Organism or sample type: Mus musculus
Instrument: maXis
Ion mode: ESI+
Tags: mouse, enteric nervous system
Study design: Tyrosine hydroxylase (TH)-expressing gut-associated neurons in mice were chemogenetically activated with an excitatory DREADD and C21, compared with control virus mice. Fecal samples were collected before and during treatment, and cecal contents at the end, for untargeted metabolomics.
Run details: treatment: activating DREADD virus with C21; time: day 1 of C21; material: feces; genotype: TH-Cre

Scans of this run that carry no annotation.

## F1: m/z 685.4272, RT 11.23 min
M/Z:
685.4352
norm. int.:
100

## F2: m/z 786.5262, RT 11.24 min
M/Z:
122.0953, 124.0856, 125.0895, 216.9221, 439.1999, 495.2619, 496.2754, 497.2842, 551.3270, 552.3272, 607.3885, 608.3931, 609.4045, 663.4536, 664.4545, 665.4590
norm. int.:
23, 100, 8, 3, 4, 23, 5, 3, 28, 13, 33, 19, 3, 32, 17, 3

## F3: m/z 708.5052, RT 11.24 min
M/Z:
181.0837, 216.9216, 226.9500, 237.1065, 365.1896, 439.2116, 495.2670, 496.2738, 551.3262, 552.3298, 553.3264, 607.3890, 608.3910, 609.3886, 663.4522, 664.4600, 665.4683, 708.5004
norm. int.:
5, 6, 5, 5, 5, 8, 53, 18, 100, 32, 8, 79, 30, 7, 69, 16, 9, 6

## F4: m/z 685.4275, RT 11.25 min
M/Z:
685.4352
norm. int.:
100

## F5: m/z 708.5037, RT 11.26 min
M/Z:
123.0406, 147.0058, 181.0820, 209.0752, 216.9207, 439.1993, 495.2659, 496.2695, 551.3252, 552.3350, 607.3909, 608.3943, 609.4003, 663.4520, 664.4560, 665.4667, 705.3412, 705.4561
norm. int.:
8, 6, 6, 6, 11, 14, 70, 20, 100, 27, 70, 27, 9, 69, 41, 8, 6, 6

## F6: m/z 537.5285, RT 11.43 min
M/Z:
90.9770, 137.0564, 158.9613, 183.0623, 237.1069, 251.1321, 257.0726, 281.2962, 282.2794, 283.2816, 295.1522, 299.3022, 300.3085, 308.1229, 508.2545, 535.2678, 535.4188, 537.5295
norm. int.:
7, 4, 7, 5, 4, 6, 5, 18, 100, 14, 5, 15, 6, 5, 4, 4, 4, 6

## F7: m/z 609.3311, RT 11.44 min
M/Z:
80.9477, 158.9651, 175.0279, 181.0784, 197.0786, 200.9506, 209.0817, 237.1076, 249.1014, 295.1539, 296.1505, 607.3260, 609.3394
norm. int.:
1, 1, 1, 2, 1, 1, 1, 1, 1, 1, 1, 8, 100

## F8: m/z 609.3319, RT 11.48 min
M/Z:
90.9744, 123.0397, 158.9621, 175.0349, 179.1035, 181.0814, 198.8601, 206.8957, 295.1474, 607.3256, 609.3394
norm. int.:
2, 2, 1, 1, 2, 2, 2, 2, 1, 6, 100

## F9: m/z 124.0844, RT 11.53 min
M/Z:
77.0402, 79.0524, 105.0424, 106.0640, 107.0706, 121.0866, 122.0948, 124.0868
norm. int.:
7, 27, 5, 37, 22, 40, 100, 28

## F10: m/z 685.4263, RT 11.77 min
M/Z:
132.9890, 158.9627, 175.0325, 211.0972, 216.9211, 226.9479, 252.9769, 359.0339, 683.3454, 683.6348, 685.4344
norm. int.:
2, 4, 3, 2, 6, 6, 2, 2, 2, 3, 100

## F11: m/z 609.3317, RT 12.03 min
M/Z:
80.9478, 90.9761, 132.9847, 158.9624, 181.0847, 200.9520, 206.8972, 209.0767, 216.9222, 218.9227, 226.9535, 283.1147, 607.3227, 609.3391
norm. int.:
5, 2, 2, 3, 2, 5, 2, 2, 5, 3, 3, 2, 8, 100

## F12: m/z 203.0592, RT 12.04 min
M/Z:
159.0907, 163.0315, 188.0397, 203.0627
norm. int.:
7, 12, 16, 100

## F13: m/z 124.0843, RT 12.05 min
M/Z:
77.0380, 79.0540, 80.0533, 105.0433, 106.0636, 107.0719, 108.0703, 120.0789, 121.0869, 122.0947, 124.0857
norm. int.:
3, 16, 5, 5, 28, 17, 5, 6, 44, 100, 12

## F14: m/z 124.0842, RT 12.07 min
M/Z:
77.0375, 79.0529, 81.0666, 83.0596, 95.0491, 105.0425, 106.0639, 107.0720, 120.0787, 121.0872, 122.0952, 124.0854
norm. int.:
7, 13, 3, 4, 5, 4, 24, 21, 10, 35, 100, 8

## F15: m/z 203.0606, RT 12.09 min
M/Z:
144.0766, 159.0944, 163.0312, 164.0442, 170.0832, 187.0448, 188.0385, 201.2404, 203.0621
norm. int.:
5, 4, 13, 5, 6, 5, 34, 4, 100

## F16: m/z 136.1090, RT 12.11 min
M/Z:
64.9283, 106.0634, 107.0708, 108.0795, 120.0792, 121.0870, 122.0917, 134.0958, 136.1104
norm. int.:
6, 10, 4, 4, 37, 100, 11, 9, 67

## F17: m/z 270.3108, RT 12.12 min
M/Z:
107.0583, 124.0851, 148.0860, 184.2082, 186.2201, 187.2250, 189.1118, 213.1181, 226.2508, 230.1380, 270.3141
norm. int.:
3, 4, 8, 3, 48, 5, 9, 5, 5, 17, 100

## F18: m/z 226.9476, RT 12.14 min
M/Z:
69.0680, 90.9757, 121.0857, 123.0782, 127.9762, 148.0847, 158.9629, 162.9915, 167.1391, 172.9885, 184.2064, 185.2074, 225.1342
norm. int.:
5, 100, 6, 5, 10, 23, 6, 18, 11, 8, 8, 5, 5

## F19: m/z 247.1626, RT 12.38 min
M/Z:
84.9581, 107.0591, 112.8967, 124.0860, 125.0900, 128.8725, 128.8941, 146.9038, 148.0859, 162.9217, 165.1122, 172.8618, 174.8987, 176.9710, 183.9193, 190.8700, 202.9572, 224.9249
norm. int.:
20, 10, 8, 100, 10, 5, 7, 8, 31, 5, 8, 5, 13, 5, 6, 8, 7, 8
